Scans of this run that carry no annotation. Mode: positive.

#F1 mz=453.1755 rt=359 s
83.0497 52
109.0651 60
201.0914 53
227.1069 54
241.1227 54
259.0970 55
269.1171 56
283.0966 60
297.1123 78
301.1076 62
315.1233 82
329.1024 68
329.1396 83
343.1188 88
357.1336 87
361.1281 65
375.1446 84
389.1238 52
403.1414 73
417.1548 51
421.1574 82
435.1683 100

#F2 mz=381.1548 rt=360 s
175.0754 12
201.0914 13
215.1066 18
229.0859 13
229.1226 13
233.1165 11
243.1016 19
243.1388 11
247.0950 11
257.1172 17
261.1120 16
271.0967 12
271.1310 11
275.1279 14
285.1119 18
289.1076 16
303.1221 26
321.1345 14
331.1181 14
349.1319 23
363.1404 16
381.1527 100

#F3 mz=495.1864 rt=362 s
83.0497 11
95.0494 10
97.0651 8
99.0444 7
107.0861 8
109.0653 8
137.0600 8
151.0755 10
161.0963 8
185.0959 8
283.0964 8
297.1125 9
311.1281 7
315.1239 9
339.1225 10
385.1292 12
399.1423 9
403.1402 8
417.1570 12
435.1710 9
477.1809 15
495.1841 100

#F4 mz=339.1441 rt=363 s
86.0606 24
159.0809 22
173.0962 28
177.0914 21
187.1119 19
191.1067 20
201.0912 32
205.0858 24
215.1066 25
219.1013 31
229.0862 24
233.0812 19
233.1164 34
243.1017 24
247.0952 23
261.1120 44
279.1244 26
289.1070 21
293.1395 18
307.1190 27
321.1337 21
339.1415 100

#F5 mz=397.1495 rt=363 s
173.0966 18
175.0753 14
185.0966 16
203.1068 16
213.0922 18
217.0856 16
227.1077 15
231.1020 23
241.0855 14
245.1167 20
259.0955 26
273.1123 21
287.0918 18
287.1283 14
301.1073 17
305.1023 17
319.1186 33
337.1286 18
347.1126 20
351.1467 16
365.1190 16
397.1439 100

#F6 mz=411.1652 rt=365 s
109.0653 23
135.0806 20
173.0963 23
185.0964 20
201.0911 25
213.0914 24
227.1071 27
231.1018 26
245.1160 23
255.1019 24
273.0768 21
273.1119 37
283.0961 20
287.1278 22
301.1069 30
315.1227 38
319.1189 25
333.1341 35
361.1279 32
379.1391 29
393.1539 21
411.1689 100

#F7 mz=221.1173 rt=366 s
85.0289 24
93.0704 11
95.0860 20
105.0703 14
119.0858 17
121.0650 44
123.0807 13
133.0650 14
133.1013 25
135.0806 14
137.0962 56
147.0806 17
147.1170 11
161.0600 19
161.0962 57
163.0755 56
175.1119 31
177.0912 11
179.1068 33
193.1219 17
203.1067 34
221.1158 100

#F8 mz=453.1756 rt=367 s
167.0702 14
227.1069 19
241.1240 15
255.1017 15
269.1174 14
283.0959 15
283.1302 15
297.1118 15
301.1071 16
311.1278 15
315.1230 20
329.1387 20
343.1175 20
357.1326 17
361.1295 18
375.1447 20
389.1635 14
393.1630 16
403.1402 22
421.1558 18
435.1652 20
453.1812 100

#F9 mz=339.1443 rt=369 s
159.0809 14
173.0966 18
175.1120 11
177.0909 14
187.0758 11
191.1067 12
201.0912 21
205.0856 16
205.1221 13
215.1069 16
219.1008 23
229.0866 15
233.1164 24
243.1012 14
247.0957 19
261.1117 31
275.1276 11
279.1249 17
289.1069 12
307.1186 19
321.1351 14
339.1421 100

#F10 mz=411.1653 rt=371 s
109.0652 23
189.0912 18
199.1117 18
201.0914 18
203.0704 19
213.0919 23
227.1073 29
241.0862 18
245.1177 23
255.1027 21
259.0965 19
273.1125 30
287.1278 24
301.1071 22
315.1228 32
319.1187 23
333.1330 31
361.1284 27
375.2426 23
379.1429 25
393.1535 24
411.1696 100

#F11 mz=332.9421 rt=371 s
185.0963 4
199.1119 5
213.0911 4
213.1268 3
220.9836 11
222.9816 11
227.1066 5
231.1025 3
241.0863 3
241.1226 3
245.1169 4
255.1012 4
255.1385 3
273.1134 6
287.1279 4
287.1637 3
289.8995 3
301.1148 4
301.8998 100
315.1230 3
315.1597 4
332.9423 7

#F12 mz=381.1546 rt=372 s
109.0652 14
159.0804 14
173.0965 18
201.0910 18
215.1066 21
229.0867 21
229.1220 17
243.1006 25
257.1176 23
261.1118 21
271.0965 19
275.1277 21
285.1120 25
289.1072 22
303.1231 36
317.1386 15
321.1355 17
331.1181 22
335.1499 18
349.1317 28
363.1447 23
381.1531 100

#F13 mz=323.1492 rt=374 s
157.1013 21
161.0962 19
173.1327 24
175.0756 26
175.1117 21
185.0961 21
189.0909 28
203.0698 22
203.1065 33
217.0863 32
217.1223 35
227.1072 21
231.1010 34
245.0807 21
245.1169 40
259.1328 22
263.0877 22
263.1287 32
277.1435 24
291.1252 29
305.1386 28
323.1475 100

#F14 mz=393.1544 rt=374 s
201.0910 9
213.0907 9
215.1067 9
227.1067 14
241.1223 14
243.1031 10
255.1019 14
259.0954 10
259.1325 12
269.1176 12
273.1126 15
283.0964 10
287.1280 18
297.1124 10
301.1081 15
315.1238 23
333.1341 16
347.1498 13
361.1306 15
375.1391 10
375.1864 10
393.1531 100

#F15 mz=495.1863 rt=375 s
83.0497 16
95.0496 12
109.0649 16
133.1012 12
173.0961 12
201.0915 14
203.1071 12
215.1070 12
239.1070 15
265.1230 16
297.1124 12
311.1281 15
339.1234 16
357.1340 13
371.1488 17
385.1276 13
399.1438 20
417.1571 15
445.1513 18
463.1640 19
477.1740 20
495.1799 100

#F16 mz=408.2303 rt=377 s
81.0704 5
93.0704 4
121.0650 4
133.1012 4
145.1013 5
235.0752 4
253.0854 8
270.1172 5
284.1361 4
302.1416 8
312.1304 4
313.1053 6
316.1222 6
330.1382 9
348.1458 10
358.1316 6
373.1650 6
376.1364 11
376.1765 8
390.1568 8
390.1982 5
408.2295 100

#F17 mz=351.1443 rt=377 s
157.1014 16
173.0964 14
185.0963 18
189.0909 15
199.1121 15
203.1069 17
213.0914 22
217.0861 14
217.1221 17
227.1071 18
231.1014 27
245.1175 28
259.0971 15
273.1121 29
273.1480 14
287.1278 14
291.1234 23
301.1079 14
305.1381 14
319.1200 19
333.1339 17
351.1421 100

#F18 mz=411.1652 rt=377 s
135.0806 25
213.0925 18
227.1069 20
231.1021 23
241.0862 16
245.1171 26
255.1026 17
259.0958 16
273.1132 30
287.1295 22
291.1251 16
301.1086 20
315.1241 27
319.1208 19
333.1352 34
337.0367 17
347.1526 17
351.1445 18
361.1279 21
379.1389 24
393.1526 27
411.1638 100

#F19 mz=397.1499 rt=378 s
119.0856 16
121.0647 16
187.1117 15
201.0909 18
213.0922 18
217.0854 18
227.1065 19
231.1011 20
241.0875 16
245.0803 16
259.0962 23
273.1125 17
277.1047 16
287.0912 16
291.1232 20
301.1428 18
305.1020 16
319.1182 30
337.1269 18
351.1446 17
365.1179 17
397.1442 100

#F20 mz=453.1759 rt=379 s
173.0962 11
213.0911 12
227.1071 11
231.1016 11
255.1022 15
257.1171 11
269.1175 11
283.0965 11
283.1332 11
287.1278 11
297.1120 14
315.1231 18
325.1071 11
329.1383 16
343.1181 16
357.1339 15
361.1290 12
375.1436 19
385.1265 11
403.1335 13
421.1544 19
453.1799 100

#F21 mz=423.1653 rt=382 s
81.0341 14
83.0497 11
141.0549 14
201.0915 12
229.0868 10
239.1070 10
241.1228 11
243.1017 11
257.1167 13
271.0967 10
271.1328 11
285.1122 19
299.1278 13
303.1228 10
313.1068 13
331.1182 16
345.1335 20
363.1437 12
373.1266 11
391.1388 16
405.1493 13
423.1632 100

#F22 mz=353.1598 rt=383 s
173.0964 44
187.1120 43
189.0909 29
201.0909 37
205.0860 31
215.0716 30
215.1067 48
219.1011 31
229.1222 51
233.0805 34
233.1164 48
243.1022 37
247.0938 30
247.1332 37
257.1170 36
261.1122 41
275.1276 56
293.1393 33
303.1229 30
321.1342 35
335.1500 30
353.1584 100

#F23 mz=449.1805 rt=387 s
81.0341 41
169.1013 37
239.1073 43
241.1222 43
255.1016 38
255.1379 37
265.1225 43
269.1181 43
283.1332 59
297.1125 49
297.1484 38
311.1277 71
325.1441 46
339.1223 51
343.1172 37
343.1548 38
353.1384 52
371.1497 100
389.1617 55
403.1757 39
417.1589 67
431.1683 77

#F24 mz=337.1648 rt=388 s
145.1013 30
161.0963 30
173.0965 31
185.0961 30
189.0910 51
199.0754 32
199.1118 32
203.1067 43
213.0916 35
213.1267 31
217.0862 54
217.1224 36
231.1013 56
231.1378 34
245.0802 35
245.1169 42
259.0964 39
259.1327 48
277.1074 52
305.1024 31
319.1536 43
337.1634 100

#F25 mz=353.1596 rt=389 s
173.0964 36
177.0912 26
187.0758 33
187.1115 31
189.0909 26
191.1070 25
201.0916 32
215.1067 51
219.1017 37
229.1224 40
233.0799 26
233.1163 35
243.1016 29
247.0956 33
247.1324 32
257.1170 28
261.1122 33
275.1274 44
293.1367 26
303.1224 34
321.1339 32
353.1580 100

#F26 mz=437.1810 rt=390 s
201.0910 59
211.1116 52
215.1069 59
239.1074 67
243.1023 61
253.1243 61
271.0967 62
281.1162 65
285.1119 70
295.1327 60
299.1270 100
313.1072 55
313.1437 77
327.1231 60
331.1541 68
341.1378 64
345.1346 56
359.1492 74
377.1652 70
387.1426 63
405.1641 56
419.1708 74

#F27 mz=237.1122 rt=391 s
107.0859 5
109.0652 5
117.0702 18
121.1015 8
123.0807 41
131.0857 11
133.1014 6
135.0807 9
145.1015 5
149.0599 7
149.0963 15
159.0807 15
161.0963 7
163.0755 13
163.1117 7
177.0567 7
177.0911 100
187.0754 6
191.1069 9
205.0861 84
219.1373 6
237.1099 64

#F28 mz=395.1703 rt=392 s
185.0963 17
211.1119 20
215.1072 24
229.0868 18
229.1223 24
239.1072 21
243.1021 22
257.1171 28
271.1009 18
271.1326 25
275.1276 23
285.1118 28
289.1103 19
289.1396 18
299.1281 26
303.1231 27
317.1382 38
331.1538 23
345.1332 24
363.1460 24
377.1587 23
395.1688 100

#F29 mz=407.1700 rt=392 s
157.1020 11
213.0907 10
227.1062 13
241.1227 12
255.1029 12
255.1393 10
269.1168 18
273.1129 12
283.1322 14
287.1279 16
297.1118 11
301.1436 13
311.1272 14
315.1229 12
315.1592 10
329.1382 21
347.1493 16
357.1320 11
361.1659 11
375.1470 18
389.1582 18
407.1685 100

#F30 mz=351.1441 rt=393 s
157.1015 12
173.0964 13
185.0961 12
199.1120 14
203.1066 17
213.0913 17
217.0863 15
217.1221 16
227.1068 13
231.1014 26
231.1374 12
245.1169 25
259.0956 18
259.1322 13
273.1118 25
273.1480 16
291.1231 23
305.1388 15
319.1188 17
333.1324 13
333.1727 13
351.1427 100

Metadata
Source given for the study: dissolved organic matter
MS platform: Q Exactive Plus
Preparation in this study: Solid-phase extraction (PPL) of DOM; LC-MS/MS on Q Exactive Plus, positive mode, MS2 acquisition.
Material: dissolved organic matter, PPL extract
Data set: NIOZ data for DOM interlaboratory study
Keywords: NIOZ DOM interlaboratory study data
MassIVE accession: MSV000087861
